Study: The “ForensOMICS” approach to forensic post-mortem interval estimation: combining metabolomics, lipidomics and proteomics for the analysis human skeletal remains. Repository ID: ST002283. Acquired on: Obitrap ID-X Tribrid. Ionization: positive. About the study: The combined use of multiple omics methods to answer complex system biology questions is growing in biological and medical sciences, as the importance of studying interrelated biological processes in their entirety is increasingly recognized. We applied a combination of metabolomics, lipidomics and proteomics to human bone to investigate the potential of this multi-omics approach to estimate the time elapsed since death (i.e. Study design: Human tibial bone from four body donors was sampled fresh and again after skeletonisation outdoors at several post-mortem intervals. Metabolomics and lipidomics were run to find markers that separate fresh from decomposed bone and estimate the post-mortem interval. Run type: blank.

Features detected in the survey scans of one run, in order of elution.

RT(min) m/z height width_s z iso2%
0.03 902.628 3.0e5 1 - -
0.03 805.573 3.0e5 1 - -
0.03 739.537 2.2e5 1 - -
0.03 1097.797 1.9e5 2 - -
0.06 642.515 2.2e5 3 - -
0.06 923.638 2.1e5 2 - -
0.07 448.840 1.9e5 2 - -
0.07 598.086 2.5e5 4 - -
0.08 513.843 2.4e5 1 - -
0.11 673.495 5.5e5 1 - -
0.11 480.390 4.9e5 2 - -
0.11 717.521 4.4e5 1 - -
0.11 880.614 3.8e5 1 - -
0.11 453.399 3.7e5 1 - -
0.11 597.751 3.7e5 1 - -
0.11 524.452 3.6e5 1 - -
0.11 887.609 3.4e5 1 2 -
0.11 864.624 3.2e5 1 - -
0.11 392.374 3.1e5 1 - -
0.11 511.440 3.0e5 5 - -
0.11 665.797 2.8e5 4 - -
0.11 924.641 2.7e5 1 - -
0.11 372.260 2.7e5 1 - -
0.11 379.362 2.6e5 1 - -
0.11 536.404 2.5e5 1 - -
0.11 642.112 2.5e5 1 - -
0.11 757.036 2.5e5 1 - -
0.11 554.393 2.4e5 3 - -
0.11 568.479 2.4e5 5 - -
0.11 696.012 2.4e5 4 - -
0.11 784.064 2.4e5 2 - -
0.11 568.442 2.3e5 1 - -
0.11 730.568 2.2e5 1 - -
0.11 651.986 2.2e5 2 - -
0.11 779.049 2.2e5 1 - -
0.11 465.378 1.9e5 1 - -
0.11 599.493 1.7e5 6 - -
0.14 1168.850 4.8e5 4 1 25
0.14 629.469 4.8e5 4 2 -
0.14 865.596 3.4e5 3 - -
0.14 695.510 3.3e5 4 - -
0.14 642.515 3.2e5 4 - -
0.14 511.440 3.1e5 4 - -
0.14 762.553 3.1e5 1 - -
0.14 423.388 2.9e5 3 - -
0.14 922.667 2.9e5 6 - -
0.14 740.039 2.9e5 3 - -
0.14 480.427 2.8e5 5 - -
0.14 844.586 2.8e5 4 - -
0.14 524.453 2.8e5 4 - -
0.14 651.485 2.4e5 3 2 -
0.14 827.589 2.4e5 2 - -
0.14 718.025 2.2e5 3 - -
0.14 686.505 2.2e5 3 - -
0.14 641.778 2.0e5 2 - -
0.14 966.695 2.0e5 4 - -
0.14 849.599 1.9e5 5 - -
0.14 607.960 1.7e5 3 - -
0.14 673.999 1.7e5 4 - -
0.15 1080.798 5.5e5 5 - -
0.15 902.127 4.8e5 3 - -
0.15 664.463 3.8e5 7 - -
0.15 585.442 3.5e5 5 - -
0.15 945.651 3.5e5 3 - -
0.15 464.374 3.4e5 5 - -
0.15 554.426 3.4e5 3 - -
0.15 524.416 3.2e5 4 - -
0.15 598.086 3.1e5 4 - -
0.15 612.761 3.1e5 2 - -
0.15 539.719 3.0e5 2 - -
0.15 525.044 2.5e5 2 - -
0.15 965.717 2.5e5 3 - -
0.15 622.774 2.2e5 2 - -
0.15 640.536 2.2e5 5 - -
0.15 806.077 2.1e5 3 - -
0.15 550.921 2.0e5 2 - -
0.15 513.843 2.0e5 3 - -
0.15 569.070 2.0e5 4 - -
0.15 705.515 1.9e5 2 - -
0.15 740.540 1.8e5 2 - -
0.15 613.096 1.7e5 3 - -
0.16 878.641 5.3e5 4 - -
0.16 844.085 5.2e5 3 1 -
0.16 716.552 4.9e5 5 - -
0.16 497.425 4.8e5 3 - -
0.16 660.986 4.6e5 4 - -
0.16 905.696 4.2e5 3 - -
0.16 1052.766 3.8e5 3 - -
0.16 666.132 3.3e5 2 - -
0.16 946.153 3.0e5 2 - -
0.16 1184.845 2.6e5 4 - -
0.16 805.573 2.6e5 2 - -
0.16 642.479 2.6e5 3 - -
0.16 680.807 2.3e5 3 - -
0.16 762.051 2.3e5 4 - -
0.16 931.636 2.0e5 2 - -
0.16 910.124 1.9e5 2 - -
0.16 968.167 1.9e5 3 - -
0.16 773.618 1.8e5 3 - -
0.16 365.347 1.8e5 2 - -
0.16 575.413 1.8e5 2 - -
0.16 656.787 1.7e5 1 - -
0.16 407.338 1.7e5 4 - -
0.16 630.476 1.7e5 6 - -
0.16 837.090 2.4e5 3 - -
0.18 598.489 4.6e5 4 - -
0.18 739.537 2.5e5 4 - -
0.18 730.568 2.0e5 1 - -
0.18 619.440 1.9e5 4 - -
0.21 1213.877 4.1e5 1 1 -
0.21 761.547 3.8e5 1 - -
0.21 923.637 3.7e5 2 - -
0.21 651.122 3.5e5 3 - -
0.21 835.619 2.8e5 1 - -
0.21 1053.769 2.8e5 1 - -
0.21 740.038 2.7e5 1 - -
0.21 833.638 2.6e5 1 - -
0.21 1185.849 2.0e5 1 - -
0.24 379.015 2.0e5 2 - -
0.28 513.843 3.4e5 3 - -
0.28 410.788 2.1e5 3 - -
0.28 622.440 4.2e5 1 - -
0.28 583.410 3.0e5 2 - -
0.28 668.983 2.8e5 2 - -
0.28 888.110 2.2e5 5 2 -
0.28 642.444 2.1e5 1 - -
0.28 646.970 2.0e5 2 - -
0.28 671.463 1.7e5 2 - -
0.30 1212.876 3.4e5 1 - -
0.30 598.489 3.4e5 4 - -
0.30 511.440 2.5e5 1 - -
0.30 686.541 1.9e5 1 1 -
0.30 761.547 3.2e5 2 - -
0.32 598.086 3.6e5 2 - -
0.32 476.307 2.7e5 9 - -
0.32 627.436 2.7e5 1 - -
0.32 568.735 3.6e5 3 - -
0.35 700.557 2.2e5 2 - -
0.35 817.643 2.1e5 4 - -
0.35 843.583 5.3e5 4 - -
0.35 832.635 3.6e5 4 - -
0.35 993.748 3.4e5 2 - -
0.35 1096.792 3.4e5 1 - -
0.35 1037.774 3.1e5 1 - -
0.35 733.551 3.1e5 4 - -
0.35 642.515 3.0e5 1 - -
0.35 651.455 2.9e5 3 - -
0.35 666.131 2.8e5 1 - -
0.35 568.478 2.8e5 2 - -
0.35 1169.852 2.8e5 4 - -
0.35 887.609 2.7e5 3 - -
0.35 524.452 2.6e5 4 1 -
0.35 757.035 2.6e5 2 - -
0.35 616.490 2.6e5 5 - -
0.35 1228.870 2.5e5 1 - -
0.35 835.619 2.4e5 1 - -
0.35 783.562 2.4e5 1 - -
0.35 598.452 2.3e5 1 1 -
0.35 805.573 2.3e5 2 2 -
0.35 656.531 2.2e5 4 - -
0.35 739.536 2.2e5 1 - -
0.35 536.403 2.2e5 1 - -
0.35 1141.821 2.1e5 1 - -
0.35 379.362 2.0e5 6 - -
0.35 730.531 1.7e5 1 - -
0.35 612.468 1.7e5 4 - -
0.36 504.368 1.7e5 3 - -
0.43 859.103 2.2e5 1 - -
0.44 778.547 5.4e5 1 - -
0.44 1124.823 5.1e5 2 - -
0.44 436.364 5.0e5 3 - -
0.44 858.602 5.0e5 1 - -
0.44 636.446 4.7e5 1 - -
0.44 880.615 4.7e5 1 - -
0.44 598.489 4.6e5 1 1 -
0.44 1008.740 4.2e5 2 - -
0.44 524.416 3.9e5 1 - -
0.44 739.536 3.7e5 1 - -
0.44 1096.792 3.1e5 1 1 -
0.44 629.503 3.1e5 2 - -
0.44 695.511 2.8e5 1 1 -
0.44 409.372 2.7e5 2 - -
0.44 945.651 2.7e5 1 1 -
0.44 436.400 2.6e5 4 - -
0.44 674.501 2.5e5 1 - -
0.44 680.807 2.4e5 1 - -
0.44 783.562 2.2e5 2 2 -
0.44 510.034 2.1e5 4 - -
0.44 903.130 2.1e5 1 - -
0.44 727.526 2.0e5 1 - -
0.44 487.361 1.9e5 2 - -
0.44 465.377 1.9e5 1 - -
0.44 771.553 1.8e5 1 - -
0.44 602.944 1.7e5 2 - -
0.49 717.522 4.9e5 1 - -
0.49 598.489 4.3e5 1 - -
0.49 993.748 3.9e5 1 - -
0.49 1052.766 3.9e5 1 - -
0.49 887.609 3.5e5 1 1 -
0.49 620.438 3.4e5 2 - -
